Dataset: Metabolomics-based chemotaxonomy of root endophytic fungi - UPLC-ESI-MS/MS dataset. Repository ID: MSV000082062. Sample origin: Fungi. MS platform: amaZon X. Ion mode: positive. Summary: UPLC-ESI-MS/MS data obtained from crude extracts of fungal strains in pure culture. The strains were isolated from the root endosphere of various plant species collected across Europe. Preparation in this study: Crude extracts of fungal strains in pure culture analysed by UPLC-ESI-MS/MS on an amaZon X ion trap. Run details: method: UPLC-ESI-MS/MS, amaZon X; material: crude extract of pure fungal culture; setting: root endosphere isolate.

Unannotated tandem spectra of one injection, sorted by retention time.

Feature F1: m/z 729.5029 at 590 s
711.570|7 710.451|24 699.054|5 670.230|4 669.050|8 666.304|5 664.960|5 627.050|5 589.948|8 589.105|24 588.616|5 576.105|16 575.066|54 566.178|5 558.209|4 534.060|7 533.161|38 516.044|11 515.102|46 502.000|17 501.173|42 487.079|10 486.130|30 485.103|100 484.111|36 483.100|84 482.078|17 474.133|17 473.071|41 470.147|5 469.083|4 468.034|17 467.044|21 453.165|5 445.041|6 441.151|5

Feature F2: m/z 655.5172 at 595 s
624.056|18 623.090|47 622.122|6 597.057|93 583.054|10 537.091|16 534.114|25 533.096|80 523.088|10 516.090|6 515.109|25 507.069|10 505.059|22 503.074|5 502.077|26 501.120|100 491.083|12 486.178|9 485.119|27 484.140|8 483.108|41 481.057|13 476.070|6 475.167|15 474.114|14 473.111|42 469.092|10 460.103|15 459.058|45 446.108|15 445.134|56 443.077|9 442.085|6 441.133|17 432.074|21 431.097|48

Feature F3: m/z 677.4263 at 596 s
659.063|3 644.093|3 643.164|7 557.068|3 556.062|33 555.068|100 541.057|3 533.122|5 524.015|7 523.012|26 522.108|5 521.111|7 515.099|6 512.984|3 501.101|10 499.011|6 497.027|4 495.099|3 491.055|7 484.101|3 483.082|4 482.079|3 481.062|9 475.124|5 473.074|6 469.116|3 467.085|5 460.086|3 459.056|14 457.062|3 454.014|7 453.042|16 445.094|4 444.050|3 441.080|3 431.079|8

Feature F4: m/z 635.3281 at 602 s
599.812|2 577.179|4 576.086|19 575.065|56 560.208|2 544.015|7 535.043|4 534.106|16 533.779|3 533.101|61 523.959|3 516.086|16 515.100|49 502.075|11 501.077|38 500.073|7 487.151|7 486.108|30 485.095|100 484.093|41 483.099|100 482.061|10 475.099|6 474.059|11 473.108|26 470.127|3 469.085|12 467.072|10 461.093|3 459.147|5 457.111|6 451.088|6 443.154|3 441.090|6 431.007|3 339.240|4

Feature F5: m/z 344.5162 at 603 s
342.303|11 325.153|7 307.897|3 302.256|5 301.258|14 300.265|67 298.237|3 295.141|4 282.241|3 279.053|2 241.244|5 240.191|14 200.184|3 187.171|3 186.196|13 120.100|100 102.130|44

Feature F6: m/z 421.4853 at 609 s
322.118|12 321.112|100 221.019|9 202.945|10 146.990|28

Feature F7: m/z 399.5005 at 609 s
300.090|13 299.093|100 225.100|2 200.040|4 199.036|54

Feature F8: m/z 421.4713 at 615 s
403.203|3 375.172|2 322.124|12 321.128|100 222.040|2 221.061|9 202.890|5 146.985|26

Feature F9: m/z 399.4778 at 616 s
382.195|2 381.310|3 380.337|3 338.321|2 300.131|12 299.110|100 296.184|2 200.044|4 199.031|47

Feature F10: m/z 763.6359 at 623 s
761.450|27 745.369|58 745.046|25 744.101|33 743.381|43 743.049|32 732.111|30 731.068|57 727.322|52 726.249|44 720.268|36 719.242|65 716.945|35 703.241|28 691.202|44 678.224|47 677.047|52 660.107|45 659.096|71 645.141|24 643.089|27 641.037|100 639.125|31 625.048|34 609.032|34 597.139|25 522.130|27 521.071|95 503.082|96 487.087|34 471.101|49 465.169|25 463.148|28 461.014|28 459.126|24 449.197|24

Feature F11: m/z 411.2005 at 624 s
408.770|7 394.182|8 393.274|58 392.313|11 392.153|24 391.249|40 387.311|7 379.022|7 378.147|9 376.004|11 375.183|9 373.244|10 364.277|12 352.145|8 351.299|11 350.170|10 335.313|10 335.119|7 334.089|26 333.209|7 323.175|10 298.865|7 297.186|15 285.053|9 283.118|12 282.026|7 281.100|100 277.160|10 267.169|12 253.041|9 241.118|13 233.234|11 199.142|9 197.053|9 168.967|7 156.065|11

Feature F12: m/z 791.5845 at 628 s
670.024|6 669.053|16 638.065|8 637.061|32 534.980|2 516.092|11 515.093|48 501.083|4 486.994|2 486.104|21 485.123|100 484.120|29 483.062|89 475.098|4 474.067|8 473.086|22 471.995|3 459.034|3 457.106|5 456.039|2 455.087|3 454.156|2 451.113|6 443.076|5 442.117|3 441.059|4 431.108|2

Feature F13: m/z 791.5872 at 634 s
670.071|6 669.090|16 639.071|2 638.044|7 637.071|36 547.062|2 516.098|17 515.099|55 501.048|3 487.131|5 486.096|38 485.112|95 484.106|33 483.081|100 477.229|4 475.108|5 474.089|8 473.124|27 472.017|3 469.158|3 468.070|7 465.127|3 459.001|3 458.115|2 457.061|5 454.002|2 451.047|3 444.126|2 443.060|5 442.028|4 441.094|7

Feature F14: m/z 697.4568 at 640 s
638.055|5 637.047|23 576.134|6 575.095|31 534.978|3 534.071|9 533.125|39 517.094|3 516.103|19 515.085|54 502.047|5 501.082|22 487.106|8 486.113|39 485.100|100 484.129|26 483.092|96 475.067|6 474.067|12 473.084|20 472.146|4 470.101|4 469.061|3 467.028|3 460.146|4 459.078|9 457.108|4 452.126|2 451.121|6 443.081|5 442.097|3 441.054|9 431.091|3

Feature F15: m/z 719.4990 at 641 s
704.113|4 661.104|5 660.100|24 659.104|57 645.055|6 599.122|5 598.065|32 597.083|100 583.056|6 538.078|12 537.062|28 533.095|8 523.037|12 515.152|15 508.106|6 507.113|22 506.081|20 505.089|41 501.077|7 497.072|10 496.079|8 495.051|6 491.068|6 490.087|4 486.123|5 485.116|14 484.085|7 483.110|29 482.081|6 481.055|12 474.045|6 473.100|10 469.021|5 459.101|9 451.147|6 441.108|5

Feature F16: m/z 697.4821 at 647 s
638.061|8 637.087|21 605.044|3 577.109|2 576.073|9 575.047|23 535.087|3 534.059|6 533.078|26 517.132|3 516.097|14 515.087|44 502.110|8 501.068|20 500.115|2 487.116|6 486.088|23 485.113|100 484.128|30 483.089|83 482.108|4 475.154|4 474.097|8 473.062|24 472.105|2 470.112|2 469.087|3 467.097|4 465.109|3 460.016|4 459.105|10 457.998|2 443.097|5 442.118|4 441.122|7 431.058|3

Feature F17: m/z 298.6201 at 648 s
281.042|9 280.181|10 279.867|17 279.187|100 278.898|16 268.272|6 266.115|3 261.221|27 223.178|5 216.147|7 195.084|4 185.062|9 184.121|4 183.183|72 177.148|2 165.147|7 149.022|7 135.147|4 125.116|5 121.154|18 110.981|12

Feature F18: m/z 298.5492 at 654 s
283.053|6 281.116|7 280.084|5 279.219|100 278.228|3 270.178|2 268.241|10 261.084|8 243.147|3 221.772|4 189.230|7 187.084|6 186.053|11 169.116|8 141.959|3 137.147|5 108.991|6

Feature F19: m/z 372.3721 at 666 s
359.772|3 356.293|8 355.124|12 354.250|19 353.260|100 352.298|4 350.678|4 343.016|4 336.272|4 335.217|6 328.321|13 327.114|6 326.035|4 325.314|37 324.228|11 319.084|6 317.928|9 290.314|3 283.258|22 282.298|4 272.936|7 268.232|23 263.303|4 261.972|6 259.020|17 258.272|3 251.036|4 238.932|3 238.241|4 222.098|3 217.098|5 187.061|4 132.964|6 128.994|8 120.157|5 117.084|4

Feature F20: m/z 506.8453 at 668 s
497.782|7 490.374|8 488.401|8 488.171|10 487.102|20 466.103|9 463.318|8 462.212|7 449.251|8 448.093|8 447.350|10 433.097|8 421.145|16 409.204|10 406.117|13 403.143|7 393.229|32 391.182|11 382.810|9 382.270|10 381.129|41 377.135|8 351.163|14 350.097|21 349.111|100 335.210|8 333.269|11 300.099|10 299.144|78 275.114|7 273.186|9 272.078|7 259.161|9 257.141|7 243.075|13 192.935|10

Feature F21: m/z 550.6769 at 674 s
532.324|3 504.365|9 448.249|4 294.095|12 272.110|3 248.116|2 238.056|10 237.070|9 236.060|100 171.092|3 154.113|3

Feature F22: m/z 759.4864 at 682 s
638.083|15 637.074|52 605.070|3 516.109|15 515.082|55 501.054|6 487.099|3 486.139|29 485.133|100 484.103|27 483.117|93 475.105|4 474.076|14 473.118|25 472.059|6 469.086|4 468.169|5 467.063|4 459.096|5 458.067|3 457.118|4 455.105|3 454.027|2 451.068|3 445.120|3 442.038|2 441.040|8

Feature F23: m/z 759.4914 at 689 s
638.069|10 637.074|48 605.079|4 547.036|2 516.089|11 515.098|53 501.090|3 487.105|4 486.102|23 485.081|100 484.065|22 483.106|84 482.137|5 475.088|3 474.097|8 473.056|23 472.021|3 468.046|4 467.071|8 459.161|3 458.125|2 457.085|5 455.091|2 451.059|4 442.096|4 441.116|7

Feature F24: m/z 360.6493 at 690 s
343.196|3 342.228|4 341.311|3 341.119|7 332.147|2 324.274|3 303.120|2 298.272|2 297.190|4 289.117|2 275.009|3 271.209|2 268.302|100 250.955|2 231.034|2 190.084|3 136.960|4

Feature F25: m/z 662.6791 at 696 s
551.278|4 550.231|23 549.238|100 467.186|3 450.267|8 449.251|30 354.167|11 337.161|15 336.129|83 236.108|7 218.089|11

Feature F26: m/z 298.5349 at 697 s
295.115|18 281.198|74 280.026|15 279.150|93 269.334|21 263.059|16 262.209|56 261.272|37 258.018|6 254.209|30 253.241|62 242.959|17 239.208|8 238.020|14 234.866|53 226.020|11 214.146|15 213.022|56 198.931|27 189.084|56 187.866|17 187.114|12 183.110|100 179.991|16 179.099|77 170.957|23 157.145|7 152.146|24 145.115|19 128.084|30

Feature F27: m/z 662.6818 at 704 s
655.272|2 646.332|4 645.301|6 644.385|2 643.322|11 642.200|3 627.350|3 624.510|3 617.298|3 611.585|2 607.260|13 603.283|3 601.350|2 600.422|4 578.299|6 552.364|3 551.298|19 550.269|30 549.231|100 544.276|8 543.316|38 499.397|4 496.160|4 495.250|8 481.206|8 467.188|5 461.177|3 453.088|3 450.276|10 449.187|33 354.196|12 351.127|2 337.098|15 336.151|87 254.215|2 218.166|12

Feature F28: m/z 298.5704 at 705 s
294.315|49 287.334|16 281.044|23 280.138|60 279.742|16 279.176|100 278.118|10 270.302|18 268.307|29 265.116|24 263.241|12 239.092|45 217.026|37 211.116|87 207.178|21 206.178|17 187.022|36 180.053|31 177.056|14 133.175|34 125.022|11 109.115|23 101.072|29

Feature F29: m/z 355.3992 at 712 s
338.153|5 337.244|92 336.391|3 324.285|2 319.257|3 282.128|3 281.131|10 265.201|22 264.183|6 263.196|100 247.215|12 246.304|5 245.196|55 217.238|4 203.118|6 197.222|2 193.161|5 191.167|2 189.129|3 185.166|5 181.198|2 179.138|4 175.105|4 165.173|4 153.128|4 149.184|5 135.022|4 133.144|3 125.106|2 121.124|4

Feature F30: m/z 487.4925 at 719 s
471.471|16 471.226|16 470.943|26 470.298|67 470.010|24 469.337|24 469.080|39 468.356|100 467.244|23 450.110|44 447.793|19 444.148|18 442.198|20 440.997|16 439.976|25 430.204|15 426.522|25 426.083|16 425.274|19 407.335|20 407.112|29 403.166|24 401.285|17 401.092|26 377.111|17 353.182|16 338.370|23 335.143|23 325.102|24 323.092|37 305.157|42 275.123|58 264.088|17 226.178|19 189.052|26 185.090|15

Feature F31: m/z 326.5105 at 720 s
307.235|3 304.193|2 278.991|2 263.058|2 241.095|5 227.052|4 225.001|2 217.038|2 214.983|4 212.975|8 211.085|2 201.038|3 198.966|3 190.895|2 187.176|11 186.227|100 172.931|3 155.118|3

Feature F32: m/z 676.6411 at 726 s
632.346|3 565.261|4 564.225|28 563.238|100 551.282|5 550.237|7 549.272|52 481.232|3 464.206|4 463.244|31 450.199|3 449.249|15 369.214|2 368.165|3 354.162|12 351.197|7 350.161|47 337.122|19 336.138|98 236.056|5 233.120|2 232.120|9 218.075|13

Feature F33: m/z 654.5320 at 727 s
649.254|5 636.410|7 635.413|5 634.395|3 628.157|3 627.306|3 626.378|19 623.085|5 542.260|6 541.260|36 533.159|3 528.278|8 527.309|23 513.430|3 511.383|5 501.031|4 473.089|7 459.072|4 446.201|3 445.255|4 442.172|8 441.228|31 427.208|16 423.211|3 414.222|4 314.083|6 269.227|3 229.111|4 228.101|27 215.100|3 214.076|37 211.069|7 210.139|100 200.144|4 197.197|4 196.118|67

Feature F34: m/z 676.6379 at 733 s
660.409|5 658.457|4 658.209|4 657.304|4 656.402|8 634.659|3 615.443|4 564.271|29 563.254|100 562.335|3 557.347|5 555.124|6 550.202|8 549.261|42 547.377|4 533.098|3 517.332|6 492.156|5 481.200|29 475.172|4 464.230|7 463.226|27 459.102|4 449.210|19 377.125|4 368.219|9 355.212|6 354.181|13 351.182|5 350.152|48 337.165|17 336.119|81 307.058|4 236.144|7 232.125|5 218.084|10

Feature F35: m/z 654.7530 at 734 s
638.356|37 637.529|23 637.312|26 637.122|21 636.566|17 636.280|86 635.284|43 635.005|16 628.513|14 623.036|55 617.250|23 609.175|24 608.251|26 568.373|15 541.070|21 534.239|32 533.059|71 527.264|25 516.145|15 515.084|43 502.068|32 501.068|100 485.021|23 475.003|17 474.152|16 473.167|48 459.146|59 458.902|14 445.062|70 441.150|35 431.041|72 415.164|17 228.107|30 214.076|14 210.103|37 196.117|38

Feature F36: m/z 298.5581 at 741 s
281.168|23 280.140|51 279.896|14 279.275|31 278.968|20 278.241|44 268.146|27 256.990|27 255.772|16 254.246|100 253.242|30 247.240|24 243.177|24 229.210|52 223.865|52 220.052|22 218.960|22 208.934|36 193.991|37 186.990|37 186.147|54 182.053|35 181.053|58 169.053|59 153.126|60 151.053|35 139.052|15

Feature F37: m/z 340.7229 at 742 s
323.174|9 322.263|32 321.899|8 321.279|60 305.115|7 304.210|8 303.329|12 296.224|19 293.198|12 292.240|9 266.167|11 251.245|8 246.178|10 242.928|12 240.022|11 237.044|11 231.143|7 224.169|7 212.995|12 200.211|27 198.940|20 198.241|8 186.183|80 176.897|17 156.136|12 155.125|100 149.175|8 135.084|7 125.050|12 102.076|11

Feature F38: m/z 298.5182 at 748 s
281.178|13 280.241|45 279.116|15 270.254|52 267.178|42 261.178|39 254.287|30 250.872|15 244.959|40 243.828|21 243.053|32 237.241|39 214.991|25 206.084|100 185.115|35 183.147|18 174.959|87 145.116|20 121.052|20

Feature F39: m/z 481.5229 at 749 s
466.741|3 465.228|16 464.293|8 463.153|22 462.284|17 451.287|3 446.210|2 444.123|3 439.178|3 435.289|2 435.122|2 434.178|2 421.226|2 410.046|2 409.300|2 409.077|2 408.055|3 407.149|14 406.268|4 396.179|3 389.146|7 388.198|3 364.082|3 363.290|2 356.168|18 355.184|100 353.098|2 323.171|3 318.981|3 310.162|4 283.196|3 220.963|2 196.993|2 177.152|2 144.143|2

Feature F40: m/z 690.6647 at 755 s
675.140|2 671.364|5 670.445|2 646.344|2 603.300|2 578.312|14 577.242|51 576.320|3 571.414|4 565.339|5 564.248|18 563.251|100 481.230|2 477.240|14 465.288|2 464.248|7 463.230|31 410.191|4 368.138|11 354.150|7 352.234|4 351.195|19 350.175|83 337.184|8 336.138|42 250.148|5 233.178|2 232.112|18 218.139|7
